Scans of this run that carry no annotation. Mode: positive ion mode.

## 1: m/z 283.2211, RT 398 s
+++ (>50%): m/z 131.0878,145.1033,147.1127,161.1356,163.1092,173.1316,181.1047,183.1178,197.1266,267.2119

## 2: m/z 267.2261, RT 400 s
+++ (>50%): m/z 115.0530,128.0645,155.0835,159.1173,171.1151,195.1138,196.1045,224.0739,225.1654,253.1215

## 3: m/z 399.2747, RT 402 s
+++ (>50%): m/z 159.1186,171.1135,179.0353,180.9735,288.1754,307.8627,339.2300,340.2314,381.3113,397.7366

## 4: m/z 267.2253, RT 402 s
+++ (>50%): m/z 98.9754,133.0984,145.0976,159.1111,192.1122,194.1114,213.1680,224.1689,225.1591,227.1220

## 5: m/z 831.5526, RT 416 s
+++ (>50%): m/z 427.2429
++ (10-50%): m/z 253.1904,367.2205,428.2493,429.2473
+ (<10%): m/z 146.0717,161.0974,257.1899,369.2436,543.7755

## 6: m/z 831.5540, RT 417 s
+++ (>50%): m/z 427.2429
++ (10-50%): m/z 90.9759,367.2214,377.2263,428.2469,489.2733,555.2874,829.5192
+ (<10%): m/z 181.0990,753.2993

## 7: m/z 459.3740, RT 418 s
+++ (>50%): m/z 356.1129,399.2871,400.2879
++ (10-50%): m/z 127.1089,159.1133,175.1136,253.2062,357.1217,363.2796,443.3091

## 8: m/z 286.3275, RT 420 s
+++ (>50%): m/z 284.3293
++ (10-50%): m/z 93.0697,127.1155,160.0306,161.1317,183.1288,267.2104,268.2982,270.2522,284.2921

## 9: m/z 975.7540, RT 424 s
+++ (>50%): m/z 499.3380
++ (10-50%): m/z 421.2666,439.2749,500.3393
+ (<10%): m/z 226.9543,242.9327,288.1674,430.9147,438.3303,710.8499

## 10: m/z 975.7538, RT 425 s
+++ (>50%): m/z 499.3384
++ (10-50%): m/z 421.2689,439.2761,481.3379,500.3419
+ (<10%): m/z 226.9502,381.2124,463.3255,482.3250,612.2545

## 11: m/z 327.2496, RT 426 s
+++ (>50%): m/z 97.0993,117.0673,148.1153,174.1323,183.1154,267.2099,285.2751,324.3566,325.2387,325.3643

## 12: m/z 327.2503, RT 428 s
+++ (>50%): m/z 168.0551,199.8943,241.1526,267.2120,267.2603,268.2253,285.1050,286.2811,325.1819,325.2121

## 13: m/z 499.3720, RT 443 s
+++ (>50%): m/z 439.2776,459.3450
++ (10-50%): m/z 145.1048,425.3425,440.2856,460.3483
+ (<10%): m/z 162.1289,213.1716,355.2341,441.3013

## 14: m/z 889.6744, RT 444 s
+++ (>50%): m/z 413.2665
++ (10-50%): m/z 353.2431,414.2685,499.3360
+ (<10%): m/z 354.2489,415.2700,439.2796,500.3431

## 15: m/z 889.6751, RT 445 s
+++ (>50%): m/z 413.2659
++ (10-50%): m/z 414.2693,499.3365
+ (<10%): m/z 353.2430,354.2487,415.2742,439.2808,500.3418

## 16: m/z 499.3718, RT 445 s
+++ (>50%): m/z 226.9463,327.2335,413.2613,439.2794,459.3496
++ (10-50%): m/z 187.1490,307.2086,415.2625,440.2840,460.3562

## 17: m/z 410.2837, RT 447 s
+++ (>50%): m/z 353.2437
++ (10-50%): m/z 185.1344,229.1565,243.2121,267.2092,285.2181,354.2468
+ (<10%): m/z 215.1404,334.1993,353.3468

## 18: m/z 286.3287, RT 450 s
+++ (>50%): m/z 105.0676,131.0877,131.1128,147.1152,183.1207,225.1647,245.2250,267.2085,284.2910,284.3283

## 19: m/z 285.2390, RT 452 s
+++ (>50%): m/z 159.1190,267.2078
++ (10-50%): m/z 119.0858,131.0866,162.1392,185.1294,203.1425,229.1574,243.2108,283.2016

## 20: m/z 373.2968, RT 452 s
+++ (>50%): m/z 267.2083
++ (10-50%): m/z 157.1026,159.1154,171.1151,199.1477,211.1499,268.2155,269.2279,313.2587,327.2297

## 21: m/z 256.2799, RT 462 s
+++ (>50%): m/z 69.9649,116.1091,177.1703,183.9157,210.1120,213.1380,231.9323,236.9379,241.1465,254.1023

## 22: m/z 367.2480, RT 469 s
+++ (>50%): m/z 307.2030
++ (10-50%): m/z 105.0741,129.0586,172.9970,226.9619,252.8728,293.1777,321.1247,329.1617,350.8394

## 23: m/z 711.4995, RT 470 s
+++ (>50%): m/z 367.2245
++ (10-50%): m/z 368.2282,369.2278
+ (<10%): m/z 149.1388,159.1202,220.9380,225.1633,307.2006,341.2049,666.7368

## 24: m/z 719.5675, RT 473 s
+++ (>50%): m/z 371.2549
++ (10-50%): m/z 311.2337,312.2365,372.2587
+ (<10%): m/z 147.1142,149.1315,173.1279,359.2150,373.2608,389.2709

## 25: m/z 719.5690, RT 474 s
+++ (>50%): m/z 371.2545
++ (10-50%): m/z 311.2330,312.2355,372.2588
+ (<10%): m/z 175.1498,233.1913,270.9847,313.1519,373.2655,447.9100

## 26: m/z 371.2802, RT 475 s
+++ (>50%): m/z 311.2332
++ (10-50%): m/z 312.2364
+ (<10%): m/z 95.0896,137.1312,158.9721,165.0171,229.1975,271.2368,289.2472,293.2150

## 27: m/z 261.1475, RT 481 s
+++ (>50%): m/z 141.0882,215.8744,259.0834
++ (10-50%): m/z 133.1013,176.9293,184.8856,244.9433,259.2761

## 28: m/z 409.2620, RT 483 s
+++ (>50%): m/z 349.2134
++ (10-50%): m/z 211.1454,225.1619,267.2113,350.2182,407.1929
+ (<10%): m/z 223.1319,226.0842,251.1825,407.2840

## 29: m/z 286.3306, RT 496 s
+++ (>50%): m/z 193.0243,198.9914,205.1518,211.1112,217.1001,220.9312,256.2242,267.2099,269.2242,284.2868

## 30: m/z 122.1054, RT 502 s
+++ (>50%): m/z 106.0637,107.0719
++ (10-50%): m/z 50.9271,86.1012,93.0549,104.0089,105.9538,116.9754

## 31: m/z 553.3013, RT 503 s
+++ (>50%): m/z 551.3541
++ (10-50%): m/z 294.9342,296.9127,349.8661,409.1522,414.3567,415.8892,418.8795,469.9220,516.7703

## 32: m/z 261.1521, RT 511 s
+++ (>50%): m/z 69.8888,259.0730
++ (10-50%): m/z 70.0835,185.1395,208.1468,212.1186,235.8689,245.9833,259.1122,259.2827

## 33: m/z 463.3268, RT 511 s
+++ (>50%): m/z 158.9594,214.1578,309.0718,329.2499,338.2321,430.1746,461.1580

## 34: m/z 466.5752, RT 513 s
+++ (>50%): m/z 427.2805,463.7787,464.3087
++ (10-50%): m/z 133.0007,226.9547,287.7962,328.9345,420.1618,463.2608,464.2533

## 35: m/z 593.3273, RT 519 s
+++ (>50%): m/z 186.0848,533.2535
++ (10-50%): m/z 220.9421,317.1757,323.1893,447.2117,463.2565,521.3088,525.3030,591.3139

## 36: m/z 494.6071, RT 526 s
+++ (>50%): m/z 226.9492
++ (10-50%): m/z 132.9922,242.2870,242.9162,256.0620,288.9167,322.2438,336.1753,357.9020,491.7931

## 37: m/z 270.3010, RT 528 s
+++ (>50%): m/z 163.8156,176.9689,228.9623

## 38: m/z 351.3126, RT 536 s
+++ (>50%): m/z 349.1826
++ (10-50%): m/z 147.1179,161.0676,294.2836,304.2812
+ (<10%): m/z 123.0462,151.0977,165.0925,207.1422,282.1869

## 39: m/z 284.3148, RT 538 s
+++ (>50%): m/z 115.0601,135.1136,151.9677,153.1277,158.1044,173.1557,223.1487,226.9576,245.0726,252.1189

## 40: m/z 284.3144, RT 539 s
+++ (>50%): m/z 116.1022,141.9588,157.1031,240.2718,244.0619,259.1151,260.0724,266.2538,267.2073,268.1580

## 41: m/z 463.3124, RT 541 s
+++ (>50%): m/z 242.2810,463.3068
++ (10-50%): m/z 189.0889,226.9524,307.2043,327.9311,334.7986,360.1125,439.2458,461.2333

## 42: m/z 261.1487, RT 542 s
+++ (>50%): m/z 259.0777,259.1124
++ (10-50%): m/z 93.8596,118.9385,187.0554,192.9467,206.0675,208.1751,240.0678,259.2859

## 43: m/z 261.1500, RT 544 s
+++ (>50%): m/z 223.1335,231.8728,259.0808,259.1100,259.2823
++ (10-50%): m/z 83.9203,259.1621

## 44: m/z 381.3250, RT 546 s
+++ (>50%): m/z 102.8762,109.1025,127.1122,215.0727,239.2341,301.2268,379.4052
++ (10-50%): m/z 161.1362,305.2789,335.2017

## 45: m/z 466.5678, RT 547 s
+++ (>50%): m/z 189.1210,214.2505,220.9337,242.2796,254.9354,265.9655,463.2986,463.7775,464.2793
++ (10-50%): m/z 287.8007

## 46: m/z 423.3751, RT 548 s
+++ (>50%): m/z 216.9232,220.9332,279.2331,287.0005,293.2059,345.2496,381.2863,382.9861,386.2641,421.2273

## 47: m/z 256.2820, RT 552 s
+++ (>50%): m/z 97.1001,129.9955,133.0873,139.1489,182.9525,186.1014,189.0829,191.1434,250.9388,254.1864

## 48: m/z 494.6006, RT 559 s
+++ (>50%): m/z 226.9497,288.9254
++ (10-50%): m/z 133.0832,184.9009,196.1802,213.1193,254.1389,460.2967,492.2910,492.5596

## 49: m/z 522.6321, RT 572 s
+++ (>50%): m/z 184.8913,249.9225,268.3082,289.1876,330.9108,336.9321,372.6851,381.2928,519.3219,520.5756

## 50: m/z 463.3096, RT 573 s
+++ (>50%): m/z 133.9712,226.9547,242.2852,393.2198,461.1865,463.3054
++ (10-50%): m/z 181.0498,318.1644,370.1311,461.2619

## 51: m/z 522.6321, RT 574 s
+++ (>50%): m/z 226.9554,227.1923,270.3094,287.1439,288.9169,311.9377,377.2432,441.3001,457.2804,503.3087

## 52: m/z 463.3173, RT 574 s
+++ (>50%): m/z 242.2873,303.1651,315.0592,350.8275,387.1510,393.2099,424.3406,460.7976,461.1650,461.3018

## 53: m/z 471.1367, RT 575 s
+++ (>50%): m/z 172.1159,469.2903
++ (10-50%): m/z 116.0517,200.9558,265.9626,286.0341,441.2664,467.5353,468.5414,469.3774

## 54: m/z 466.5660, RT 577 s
+++ (>50%): m/z 197.9826,265.9622,284.8155,430.3010,463.3033,464.7839
++ (10-50%): m/z 128.1423,281.9081,463.2613,463.7792

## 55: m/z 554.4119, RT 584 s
+++ (>50%): m/z 551.3490
++ (10-50%): m/z 265.9640,499.7554,543.8826,544.3807,551.6307,551.8214,551.8895,552.2010,552.3551

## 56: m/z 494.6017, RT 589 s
+++ (>50%): m/z 226.9522,271.3126,492.5508
++ (10-50%): m/z 111.1138,173.0797,188.1004,292.8626,417.9076,491.3012,492.3103

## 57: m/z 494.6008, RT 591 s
+++ (>50%): m/z 226.9490,270.3151,492.5503
++ (10-50%): m/z 158.9657,184.8817,242.2869,336.8102,356.9124,427.0773,464.2792

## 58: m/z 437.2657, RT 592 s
+++ (>50%): m/z 122.0971,252.8755,300.9716,303.1538,309.2610,389.8875,435.2651
++ (10-50%): m/z 129.0512,320.8626,401.3011

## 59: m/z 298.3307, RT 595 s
+++ (>50%): m/z 184.8861,195.0781,195.1198,217.9040,232.9745,238.0374,295.3541,296.1479

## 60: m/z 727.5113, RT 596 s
+++ (>50%): m/z 175.1147,228.9587,233.1750,240.9010,265.9788,362.9197,428.2794,517.2321,524.8079,657.3833

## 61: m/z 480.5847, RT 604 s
+++ (>50%): m/z 226.9493,282.3185,328.3630,396.1718,397.1427,441.2831,441.3368,462.1815,477.2934,478.2392

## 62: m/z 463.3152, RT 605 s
+++ (>50%): m/z 226.9519,279.1944,295.1525,317.9294,329.2433,346.7798,373.2106,381.2180,393.2079,402.2506

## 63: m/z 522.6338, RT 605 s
+++ (>50%): m/z 184.8900,223.0359,242.2494,271.3142,315.9100,320.8609,362.9301,388.8588,456.8367,520.5833

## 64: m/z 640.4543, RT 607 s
+++ (>50%): m/z 192.1097,226.9541,228.1368,243.9365,390.8615,393.2136,535.7715,554.3015,637.1696,637.3855

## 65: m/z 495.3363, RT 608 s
+++ (>50%): m/z 226.9496
++ (10-50%): m/z 158.9624,190.8761,243.2905,294.9393,362.9276,461.1624,493.0247,493.2267,493.3096

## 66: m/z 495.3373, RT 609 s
+++ (>50%): m/z 226.9510
++ (10-50%): m/z 158.9638,220.9539,270.3162,304.0161,362.9260,430.9080,463.2883,492.5520,493.3094

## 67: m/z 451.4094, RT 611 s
+++ (>50%): m/z 256.9209,320.8651,413.2662,449.1920
++ (10-50%): m/z 209.0364,226.9657,244.9253,316.0890,365.1076,412.0168

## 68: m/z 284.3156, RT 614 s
+++ (>50%): m/z 173.0816,219.9933,226.9474,227.0315,261.8990,265.8929,266.2887,267.2086
++ (10-50%): m/z 112.1350,173.1288

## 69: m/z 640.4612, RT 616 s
+++ (>50%): m/z 220.0638,293.2015,331.0993,371.1694,430.9081,507.3115,543.7992,559.3654,569.3060,637.3798

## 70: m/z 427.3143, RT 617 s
+++ (>50%): m/z 226.9494
++ (10-50%): m/z 151.0313,158.9630,288.9221,353.9171,359.2036,424.4950,425.2446,425.4946
+ (<10%): m/z 220.9398

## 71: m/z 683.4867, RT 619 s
+++ (>50%): m/z 150.1279,158.9606,173.0815,226.9494,327.2296,338.2085,382.2963,430.9576,613.3402,614.3431

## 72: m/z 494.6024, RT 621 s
+++ (>50%): m/z 226.9496,492.5457
++ (10-50%): m/z 270.3129,362.9210,427.2800,456.1279,463.2722,463.7788,492.3031,493.0108

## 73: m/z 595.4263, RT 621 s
+++ (>50%): m/z 133.0850,175.0008,252.8801,312.8781,389.8624,521.3017,525.2751,562.2980,593.3744,593.6477

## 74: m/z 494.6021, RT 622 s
+++ (>50%): m/z 226.9507,492.5507
++ (10-50%): m/z 140.1526,158.9634,242.2837,294.9345,423.1995,445.1180,463.2821,492.2939

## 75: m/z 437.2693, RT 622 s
+++ (>50%): m/z 184.8883,185.8865,201.9884,252.8799,275.1618,320.8550,368.1368,371.1656,434.2824

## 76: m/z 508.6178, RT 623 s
+++ (>50%): m/z 166.0964,175.9525,256.3093,257.1127,270.3209,306.8909,315.1845,340.3611,437.2482,484.7359

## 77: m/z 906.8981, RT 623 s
+++ (>50%): m/z 226.9512
++ (10-50%): m/z 362.9313,430.9122,498.8968,566.8782,634.8768,770.8591,838.8279,903.5885,904.5742

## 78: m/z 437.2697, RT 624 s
+++ (>50%): m/z 156.9877,215.0985,232.9830,252.8757,275.1684,294.1950,320.8620,322.8754,339.1068,371.1644

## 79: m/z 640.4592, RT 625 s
+++ (>50%): m/z 158.9659,165.0159,226.9547,231.9939,265.9650,294.9839,573.8824,608.3752,637.4104,638.3925

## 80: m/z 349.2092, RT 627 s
+++ (>50%): m/z 219.1827,226.9689,231.0732,236.9264,238.9091,331.2741,347.1294,347.1990,347.2898

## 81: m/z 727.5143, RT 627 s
+++ (>50%): m/z 226.9481,252.8801,277.1025,316.2166,398.8360,524.8084,608.9048,686.4371,698.9247,723.4611

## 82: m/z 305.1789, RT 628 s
+++ (>50%): m/z 161.0904,172.0965,201.1606,264.0667,303.1131
++ (10-50%): m/z 126.0373,129.9861,157.0874,261.0746,303.1361

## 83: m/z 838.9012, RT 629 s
+++ (>50%): m/z 226.9502
++ (10-50%): m/z 158.9663,362.9272,363.9304,430.9068,566.8858,592.8195,634.8757,702.8681,770.8326

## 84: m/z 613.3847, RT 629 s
+++ (>50%): m/z 596.3712,611.3131,611.3463,611.4155
++ (10-50%): m/z 317.1694,321.8607,407.0764,482.2593,566.8800,577.3984

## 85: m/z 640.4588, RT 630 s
+++ (>50%): m/z 122.9843,166.9410,188.0984,310.2089,569.3066,604.8411,638.3897
++ (10-50%): m/z 151.1295,263.9081,479.3923

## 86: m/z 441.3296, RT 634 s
+++ (>50%): m/z 173.0793,239.9653,275.1154,298.8169,362.3453,371.1535,390.3499,439.1305,439.2274,439.3386

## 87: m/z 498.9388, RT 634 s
+++ (>50%): m/z 226.9518
++ (10-50%): m/z 158.9626,184.8868,362.9232,496.5723
+ (<10%): m/z 280.9015,431.9312,458.9526,496.2400,496.3208

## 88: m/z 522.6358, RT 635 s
+++ (>50%): m/z 184.8879,270.3164,320.8595,388.8564,520.5839
++ (10-50%): m/z 280.3078,486.2958,488.3296,519.2302,520.3248

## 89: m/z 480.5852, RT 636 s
+++ (>50%): m/z 441.2982
++ (10-50%): m/z 258.2813,277.7419,314.1850,315.1628,413.2738,441.0293,442.3016,443.3123,465.5261

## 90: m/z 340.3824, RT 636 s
+++ (>50%): m/z 130.1175,145.1381,158.0863,166.0756,179.1897,206.2608,222.1443,272.9411,301.1325,338.3444

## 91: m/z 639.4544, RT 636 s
+++ (>50%): m/z 158.9670,226.9506,364.9289,371.1549,391.1991,394.2195,431.9101,569.3192,571.3221,637.4094

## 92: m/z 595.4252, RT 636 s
+++ (>50%): m/z 79.0405,135.1035,174.0806,226.9521,388.8509,525.2886,593.4289
++ (10-50%): m/z 184.9081,185.1111,506.8512

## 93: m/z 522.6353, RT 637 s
+++ (>50%): m/z 184.8880,288.9212,442.2987,519.5656,520.5778
++ (10-50%): m/z 162.9998,253.8742,485.3173,485.3699,485.7645

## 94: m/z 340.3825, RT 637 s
+++ (>50%): m/z 133.9838,135.0061,142.9385,159.1160,173.0763,181.0830,221.0806,221.1398,271.1424,298.2971

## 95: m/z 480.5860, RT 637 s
+++ (>50%): m/z 441.2965
++ (10-50%): m/z 181.1205,187.0761,200.1003,226.2463,232.1327,242.2808,276.9397,442.3017,443.7408

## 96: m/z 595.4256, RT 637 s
+++ (>50%): m/z 134.9968,184.8902,200.1011,226.9516,242.9205,259.1100,510.2879,521.2645,525.2911,592.8455

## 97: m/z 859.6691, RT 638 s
+++ (>50%): m/z 441.2967
++ (10-50%): m/z 442.3015
+ (<10%): m/z 226.9514,252.8678,315.1596,430.9191,443.2986,459.3141,522.5980,858.0620

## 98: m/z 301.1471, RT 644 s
+++ (>50%): m/z 107.9668,181.9869,185.8918,189.0494,221.0130,234.1171,258.2784,283.1772,285.1793,299.1791

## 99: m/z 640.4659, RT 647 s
+++ (>50%): m/z 171.1091,226.9503,283.2647,637.3848
++ (10-50%): m/z 371.2446,504.9402,553.3754,569.3143,572.2762,638.9300

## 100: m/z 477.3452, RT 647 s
+++ (>50%): m/z 348.0887,442.2809,474.2365,474.4583,475.2900,475.8139
++ (10-50%): m/z 107.9671,271.1241,446.7747,459.2728

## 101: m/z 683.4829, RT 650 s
+++ (>50%): m/z 226.9499,265.9617
++ (10-50%): m/z 115.1153,122.0968,158.9643,197.9730,265.1414,377.1483,417.3661,591.3671

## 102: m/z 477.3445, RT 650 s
+++ (>50%): m/z 337.1346,419.2259,441.2641,474.8118,475.3322,475.4622
++ (10-50%): m/z 215.0139,415.1657,474.4653,475.2972

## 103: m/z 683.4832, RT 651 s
+++ (>50%): m/z 226.9454,362.9215,613.3360
++ (10-50%): m/z 158.9625,216.9879,441.3186,566.8772,614.3792,681.3912,681.4434

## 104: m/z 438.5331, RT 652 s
+++ (>50%): m/z 172.1152,304.9717,315.1547,331.9673,333.1684,354.9455,406.2347,430.0681,436.7374,436.9589

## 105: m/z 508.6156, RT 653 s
+++ (>50%): m/z 441.2946
++ (10-50%): m/z 200.8620,256.2984,306.8859,327.1953,341.0193,391.1927,420.8009,437.2324,492.1954

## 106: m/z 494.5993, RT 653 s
+++ (>50%): m/z 158.9635,226.9509,455.3096
++ (10-50%): m/z 292.9615,337.8555,353.2792,437.2300,459.2596,465.7972,492.3071

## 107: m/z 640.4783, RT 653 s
+++ (>50%): m/z 226.9480,283.2610,289.0647,364.9379,401.9428,457.2618,569.3094,570.3229,570.8394,638.4319

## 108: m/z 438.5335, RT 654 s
+++ (>50%): m/z 226.9545,238.9251,269.1812,298.1610,367.9889,391.3578,414.1777,418.2738,436.3173,436.3464

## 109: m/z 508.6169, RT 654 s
+++ (>50%): m/z 441.2930
++ (10-50%): m/z 242.9371,284.2906,381.1823,437.2401,439.1482,442.3100,474.8386,505.3223,506.5516

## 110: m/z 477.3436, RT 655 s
+++ (>50%): m/z 141.1227,172.1125,177.1108,307.1853,344.0757,388.8426,446.2571,459.2767,474.1078,475.2794

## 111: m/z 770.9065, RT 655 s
+++ (>50%): m/z 226.9501
++ (10-50%): m/z 158.9636,294.9384,351.9337,362.9271,430.9181,469.9183,498.8990,566.8871,634.8757

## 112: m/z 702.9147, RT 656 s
+++ (>50%): m/z 226.9511,430.9131
++ (10-50%): m/z 158.9633,286.3103,362.9263,431.9513,566.8873,701.3951
+ (<10%): m/z 129.9908,634.8746

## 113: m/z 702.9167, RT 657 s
+++ (>50%): m/z 226.9511,430.9141
++ (10-50%): m/z 158.9649,362.9253,431.9158,498.9031,566.8889,567.8840,634.8755,701.3963

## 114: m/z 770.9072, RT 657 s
+++ (>50%): m/z 226.9507
++ (10-50%): m/z 158.9621,362.9229,430.9137,498.9039,538.3497,566.8899,634.8696,702.8633
+ (<10%): m/z 768.6625

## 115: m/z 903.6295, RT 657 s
+++ (>50%): m/z 226.9516
++ (10-50%): m/z 158.9619,294.9409,362.9218,430.9174,498.8979,634.8754,702.8625,770.8523
+ (<10%): m/z 480.5488

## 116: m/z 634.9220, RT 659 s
+++ (>50%): m/z 226.9507,362.9286,430.9106
++ (10-50%): m/z 158.9629,214.1541,248.2221,294.9406,363.9268,498.8924,633.3897

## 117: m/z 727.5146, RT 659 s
+++ (>50%): m/z 226.9518,252.8765,281.9999,320.8605,321.8777,592.8111,685.4293,724.5058,725.4411
++ (10-50%): m/z 591.9286

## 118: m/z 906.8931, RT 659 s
+++ (>50%): m/z 226.9516
++ (10-50%): m/z 227.9535,294.9348,362.9235,471.2849,566.8927,634.8713,770.8444,771.4813,904.5643

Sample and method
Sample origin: Cyanobacteria
Mass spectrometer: maXis
Preparation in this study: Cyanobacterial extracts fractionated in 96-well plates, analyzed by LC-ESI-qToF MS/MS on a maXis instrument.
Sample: method: LC-ESI-qToF MS/MS, maXis
Project: Cyanobacteria
